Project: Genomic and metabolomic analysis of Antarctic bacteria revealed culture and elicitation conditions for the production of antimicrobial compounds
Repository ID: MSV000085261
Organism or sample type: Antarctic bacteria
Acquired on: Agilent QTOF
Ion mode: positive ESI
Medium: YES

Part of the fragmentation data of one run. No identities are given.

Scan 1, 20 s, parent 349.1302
55.014 16
57.034 11
63.040 13
67.036 100
69.032 14
73.031 10
79.035 18
97.045 79
123.047 16
158.064 12

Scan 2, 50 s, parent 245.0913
51.014 22
65.029 96
66.031 10
77.028 48
89.025 21
91.041 100
92.043 10
103.039 10
114.032 7
130.045 8

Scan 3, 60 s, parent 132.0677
50.024 33
51.032 100
52.039 8
62.025 15
63.035 10
64.042 8
74.028 8
75.031 8
77.051 11
86.018 8

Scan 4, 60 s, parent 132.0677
50.024 36
51.032 100
52.040 17
54.042 3
63.033 15
76.030 6
77.050 4
78.045 10
79.056 3
88.030 5

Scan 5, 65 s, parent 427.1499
140.040 15
167.050 100
168.054 24
205.060 8
206.070 74
207.075 16
218.073 27
219.076 61
220.077 15
247.070 11

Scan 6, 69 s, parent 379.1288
77.038 60
115.055 57
164.058 57
203.074 62
204.076 93
216.082 100
217.086 81
257.103 55
261.074 55
271.085 94

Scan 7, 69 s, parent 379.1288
80.039 57
165.050 63
189.049 100
202.055 77
216.056 85
217.063 93
233.058 59
241.062 74
244.049 80
271.056 64

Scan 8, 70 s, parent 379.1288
80.045 59
91.043 51
189.048 100
191.052 56
203.052 46
216.056 62
219.040 58
228.048 48
233.052 51
243.065 44

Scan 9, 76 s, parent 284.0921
77.018 75
94.040 100
103.027 59
115.023 67
128.027 72
129.033 71
130.032 77
139.017 48
140.023 49
154.024 53

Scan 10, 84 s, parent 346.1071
130.051 41
153.041 30
154.049 31
202.056 54
228.057 60
229.061 35
240.055 100
241.061 44
256.048 51
257.056 28

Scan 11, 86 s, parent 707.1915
471.130 4
516.129 4
529.141 3
530.150 32
531.151 14
589.162 100
590.166 40
591.164 7
648.176 26
649.179 13

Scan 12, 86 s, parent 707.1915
530.146 46
531.150 11
575.142 4
588.154 3
589.164 100
590.167 41
591.166 7
603.168 5
648.177 21
649.175 14

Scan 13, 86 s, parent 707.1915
471.133 8
516.136 4
530.148 42
531.152 11
589.163 100
590.162 39
591.175 7
648.173 25
649.174 12
650.175 5

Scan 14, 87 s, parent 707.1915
471.136 8
530.147 54
531.150 20
544.159 9
589.164 100
590.166 36
591.156 11
648.171 39
649.178 18
650.180 9

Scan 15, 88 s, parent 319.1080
77.021 100
78.027 10
89.019 8
90.023 10
91.034 9
103.030 8
104.024 9
105.010 14
131.030 9
219.043 20

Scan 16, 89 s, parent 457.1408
55.037 37
63.004 57
69.048 37
77.018 50
97.000 52
105.002 100
138.016 38
152.015 52
169.058 61
266.018 44

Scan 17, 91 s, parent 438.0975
65.038 6
77.039 29
105.033 35
110.059 18
187.054 5
188.062 10
189.070 100
190.070 17
217.062 27
218.063 7

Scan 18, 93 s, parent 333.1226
51.023 9
77.039 100
78.040 7
103.054 42
104.056 10
105.033 23
131.058 26
132.067 17
147.091 22
159.041 11

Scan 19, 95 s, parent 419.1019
77.036 37
214.065 35
216.080 47
242.083 100
243.086 55
299.079 43
316.095 54
317.102 40
356.092 29
371.080 29

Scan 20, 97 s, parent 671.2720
467.201 11
480.208 24
538.218 17
539.226 100
540.231 50
553.247 21
597.232 25
598.233 17
599.247 14
612.255 14

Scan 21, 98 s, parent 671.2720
480.214 18
481.220 18
526.209 11
539.226 100
540.231 40
541.229 13
553.241 15
597.236 14
598.235 15
599.248 10

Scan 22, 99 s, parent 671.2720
480.215 30
481.219 10
537.230 12
539.228 100
540.231 53
553.238 20
554.251 11
597.231 16
598.240 11
599.241 12

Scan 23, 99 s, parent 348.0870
77.038 100
101.037 27
105.034 25
128.048 26
200.060 17
202.073 19
216.081 25
217.087 89
227.072 57
228.077 25

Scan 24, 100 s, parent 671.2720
478.226 10
479.205 12
480.214 15
539.229 100
540.227 32
553.242 29
554.249 13
597.241 14
598.226 13
612.256 10

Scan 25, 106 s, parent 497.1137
77.038 35
105.034 65
115.055 16
169.074 42
189.070 100
190.070 20
217.063 69
218.067 13
245.058 12
273.053 24

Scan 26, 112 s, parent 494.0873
189.045 37
289.055 44
290.063 29
301.050 41
318.052 36
330.056 48
346.042 49
358.047 28
374.037 100
402.032 33

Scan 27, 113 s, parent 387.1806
51.018 5
65.030 3
77.030 55
78.032 3
79.046 56
91.045 12
103.043 25
105.058 100
106.061 9
200.039 3

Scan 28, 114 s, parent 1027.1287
171.025 5
197.020 100
198.022 5
299.040 6
329.040 20
330.045 7
351.026 13
352.026 12
354.038 7
525.057 21

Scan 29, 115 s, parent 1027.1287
95.993 13
133.009 12
196.998 100
197.999 27
329.008 86
350.981 73
351.992 45
479.991 12
524.997 26
526.001 11

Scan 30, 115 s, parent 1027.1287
197.000 100
197.999 13
329.012 64
350.990 54
351.993 17
352.995 8
364.996 14
524.997 31
526.000 25
660.085 8

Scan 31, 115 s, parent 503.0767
65.031 34
77.030 39
149.009 35
189.049 100
201.048 35
217.040 59
300.061 46
316.053 30
317.060 58
345.052 37

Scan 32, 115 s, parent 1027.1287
196.999 100
198.004 10
329.012 17
330.012 14
350.991 29
352.004 14
482.024 9
524.997 22
526.012 21
976.051 11

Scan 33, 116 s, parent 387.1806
51.018 5
55.047 4
65.031 4
77.030 54
79.045 33
80.048 4
91.044 14
103.042 25
105.058 100
106.060 8

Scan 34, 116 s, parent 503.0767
77.030 36
121.011 30
133.013 28
189.049 100
190.048 27
217.038 50
273.027 26
289.068 41
300.057 41
329.054 41

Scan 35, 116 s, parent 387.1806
65.031 5
77.031 50
78.033 4
79.046 37
87.032 2
91.043 10
93.058 3
103.042 16
105.059 100
106.061 16

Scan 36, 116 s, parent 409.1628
77.028 28
81.060 38
91.043 100
107.060 41
144.027 27
167.037 55
168.040 31
177.038 32
185.071 27
232.051 48

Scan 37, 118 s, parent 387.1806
50.007 3
77.030 34
78.034 4
79.045 44
91.042 10
94.064 3
103.042 41
105.058 100
106.060 5
215.043 3

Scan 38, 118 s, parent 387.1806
77.030 46
78.034 6
79.046 41
80.048 5
91.044 11
103.043 23
104.047 4
105.058 100
106.062 10
120.069 3

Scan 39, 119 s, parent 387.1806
51.018 4
65.031 3
77.030 61
79.046 49
80.049 4
91.044 13
103.043 28
105.059 100
106.063 6
108.069 3

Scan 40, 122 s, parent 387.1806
51.017 6
65.031 5
77.029 61
79.045 55
80.048 9
91.042 9
103.041 30
104.047 5
105.057 100
106.060 12

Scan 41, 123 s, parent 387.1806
55.048 4
65.030 5
77.030 57
78.032 6
79.046 49
91.044 10
92.047 3
103.042 27
105.059 100
106.061 10

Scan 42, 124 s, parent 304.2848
55.047 34
56.043 100
57.064 23
74.053 25
88.064 39
90.045 14
106.024 13
143.040 14
177.049 14
216.272 15

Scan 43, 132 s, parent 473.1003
77.039 31
79.053 20
105.032 21
135.042 17
166.016 17
184.109 23
202.077 100
203.085 41
231.078 80
263.062 18

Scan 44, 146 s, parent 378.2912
55.054 37
93.057 22
107.059 22
119.059 11
166.065 10
167.072 100
168.079 28
183.090 8
184.099 67
195.091 12

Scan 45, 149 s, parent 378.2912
55.064 39
93.074 35
107.080 35
166.094 17
167.104 100
168.108 58
183.126 21
184.133 49
185.136 22
195.125 22

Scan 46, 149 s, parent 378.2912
55.064 34
65.051 11
93.072 15
107.080 27
167.103 100
168.110 51
169.121 11
183.122 17
184.133 42
185.135 12

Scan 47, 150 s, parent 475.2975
55.062 6
57.079 100
58.083 9
65.049 7
77.051 48
91.069 13
95.065 8
105.086 10
147.141 11
251.085 10

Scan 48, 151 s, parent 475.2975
55.064 10
57.080 100
77.051 32
81.084 6
91.068 17
105.086 15
152.088 8
153.096 18
175.045 6
251.089 10

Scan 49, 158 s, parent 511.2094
55.047 38
57.063 100
59.042 21
70.057 24
71.077 41
86.092 35
88.063 29
106.072 25
184.091 20
213.895 20

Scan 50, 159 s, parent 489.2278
77.030 19
79.045 16
91.044 5
103.042 5
105.059 100
105.098 2
106.062 10
119.035 4

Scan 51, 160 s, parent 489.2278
53.038 5
67.054 4
77.038 24
79.054 17
91.054 13
103.052 8
105.069 100
106.072 11
119.046 8
121.062 4

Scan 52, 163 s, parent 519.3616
118.065 26
130.065 13
131.072 10
132.080 70
144.080 23
145.089 8
158.096 13
159.103 24
174.127 100
175.129 14

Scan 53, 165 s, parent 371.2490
157.088 12
158.094 8
167.074 4
182.095 8
184.112 19
324.159 4
325.171 6
339.185 100
340.188 32
355.212 5

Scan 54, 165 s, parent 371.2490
157.087 13
158.094 10
182.096 9
183.101 4
184.111 8
198.124 4
325.172 13
339.184 100
340.190 23
355.215 4

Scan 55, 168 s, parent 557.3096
57.067 39
71.085 45
85.098 33
143.071 32
184.110 38
199.133 100
210.116 50
214.155 47
357.222 40
456.231 45

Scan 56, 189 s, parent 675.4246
85.027 35
105.067 53
107.007 29
111.041 100
119.083 58
133.103 62
157.101 40
174.123 27
240.061 29
338.240 41

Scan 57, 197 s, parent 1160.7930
501.266 7
614.355 7
838.466 12
914.635 5
967.692 8
967.729 6
1013.712 19
1014.722 22
1015.705 5
1160.789 100
